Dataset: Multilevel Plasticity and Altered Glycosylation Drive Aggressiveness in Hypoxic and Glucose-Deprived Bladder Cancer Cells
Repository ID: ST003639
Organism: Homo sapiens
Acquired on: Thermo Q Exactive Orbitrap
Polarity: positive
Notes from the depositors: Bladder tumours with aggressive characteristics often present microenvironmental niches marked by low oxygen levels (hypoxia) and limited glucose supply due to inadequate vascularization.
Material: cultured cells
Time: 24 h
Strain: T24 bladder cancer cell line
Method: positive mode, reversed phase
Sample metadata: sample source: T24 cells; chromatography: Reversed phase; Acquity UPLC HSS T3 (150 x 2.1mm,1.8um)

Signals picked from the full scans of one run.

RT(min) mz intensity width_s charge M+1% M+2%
0.94 251.8886 1.2e5 9 - - -
0.94 133.9681 1.2e5 10 - - -
0.94 231.9038 9.6e4 5 - - -
0.94 143.0038 8.8e4 10 - - -
0.94 90.0749 6.1e4 8 - - -
0.94 168.1244 5.2e4 12 - - -
0.97 171.9595 3.0e5 13 - - -
0.97 291.9066 2.6e5 9 - - -
0.97 136.9312 2.3e5 26 - - -
0.97 174.0343 2.0e5 9 - - -
0.97 125.0392 1.7e5 10 - - -
0.97 132.9301 1.5e5 22 - - -
0.97 170.9610 1.4e5 13 - - -
0.97 173.9566 1.3e5 16 - - -
0.97 129.9347 1.3e5 22 - - -
0.97 191.9347 9.3e4 13 - - -
0.97 272.8622 9.0e4 9 - - -
0.99 145.9899 3.1e5 13 - - -
0.99 154.9417 2.7e5 23 - - -
0.99 99.0140 2.6e5 5 - - -
0.99 192.9333 2.5e5 21 - - -
0.99 211.9406 2.5e5 22 - - -
0.99 151.9374 2.3e5 25 - - -
0.99 126.9826 1.7e5 12 - - -
0.99 141.0064 1.7e5 14 - - -
0.99 169.0059 1.5e5 9 - - -
0.99 233.9595 1.5e5 12 - - -
0.99 190.9897 1.1e5 8 - - -
0.99 90.0085 1.0e5 5 - - -
0.99 117.9908 9.4e4 27 - - -
0.99 170.0126 8.2e4 5 - - -
0.99 191.1039 8.1e4 17 - - -
0.99 114.0404 7.5e4 7 - - -
0.99 157.0553 6.7e4 7 - - -
0.99 168.9826 5.8e4 5 - - -
1.01 97.9919 3.0e5 13 - - -
1.01 93.0133 2.5e5 18 - - -
1.01 116.0290 2.0e5 10 - - -
1.01 104.9638 1.7e5 14 - - -
1.01 299.9143 1.6e5 16 - - -
1.01 171.0989 1.2e5 20 - - -
1.01 136.0347 1.2e5 20 - - -
1.01 148.9435 1.2e5 22 - - -
1.01 136.0287 1.0e5 18 - - -
1.01 115.9633 1.0e5 9 - - -
1.01 77.0212 9.6e4 8 - - -
1.01 193.0876 7.9e4 19 - - -
1.01 210.9437 7.8e4 13 - - -
1.01 109.0219 7.7e4 5 - - -
1.01 99.5128 6.4e4 6 - - -
1.01 105.5203 6.2e4 6 - - -
1.03 144.0236 3.1e5 185 - - -
1.03 94.0457 2.7e5 12 - - -
1.03 97.5150 2.6e5 13 - - -
1.03 153.9934 2.6e5 12 - - -
1.03 152.9949 1.8e5 12 - - -
1.03 110.5222 1.4e5 10 - - -
1.03 215.1253 1.3e5 20 - - -
1.03 82.0230 1.1e5 16 - - -
1.03 142.0349 9.3e4 38 - - -
1.03 283.9422 9.2e4 9 - - -
1.03 225.1096 7.7e4 9 - - -
1.03 113.9574 7.2e4 9 - - -
1.05 99.0143 3.3e5 8 - - -
1.05 157.0835 3.3e5 17 - - -
1.05 109.5221 2.4e5 12 - - -
1.05 116.9863 1.5e5 36 - - -
1.05 86.0264 1.3e5 12 - - -
1.05 115.9641 1.3e5 25 - - -
1.05 462.1465 1.0e5 110 - - -
1.05 147.0345 9.6e4 13 - - -
1.05 203.9756 9.4e4 14 - - -
1.05 112.9788 9.3e4 12 - - -
1.05 111.0395 8.1e4 8 - - -
1.05 103.0169 7.7e4 13 - - -
1.05 150.9511 7.5e4 9 - - -
1.05 223.0393 6.2e4 8 - - -
1.05 157.0111 6.0e4 6 - - -
1.05 114.9614 6.0e4 6 - - -
1.07 100.0249 2.3e5 112 - - -
1.07 173.9849 2.0e5 27 - - -
1.07 162.9737 7.5e4 13 - - -
1.10 122.0196 2.6e5 84 - - -
1.10 98.9759 1.1e5 71 - - -
1.10 87.0047 9.7e4 13 - - -
1.10 77.9994 8.1e4 9 - - -
1.10 261.8876 7.5e4 13 - - -
1.10 318.8866 7.3e4 10 - - -
1.12 186.0087 2.6e5 10 - - -
1.12 111.9848 2.6e5 14 - - -
1.12 113.9704 9.4e4 12 - - -
1.12 158.9979 9.0e4 16 - - -
1.12 149.9529 8.6e4 96 - - -
1.12 175.9419 7.9e4 10 - - -
1.12 158.9489 6.8e4 10 - - -
1.12 231.9710 6.8e4 14 - - -
1.12 167.9820 6.4e4 5 - - -
1.12 162.9489 5.8e4 5 - - -
1.14 162.9927 2.8e5 12 - - -
1.14 129.9514 2.2e5 16 - - -
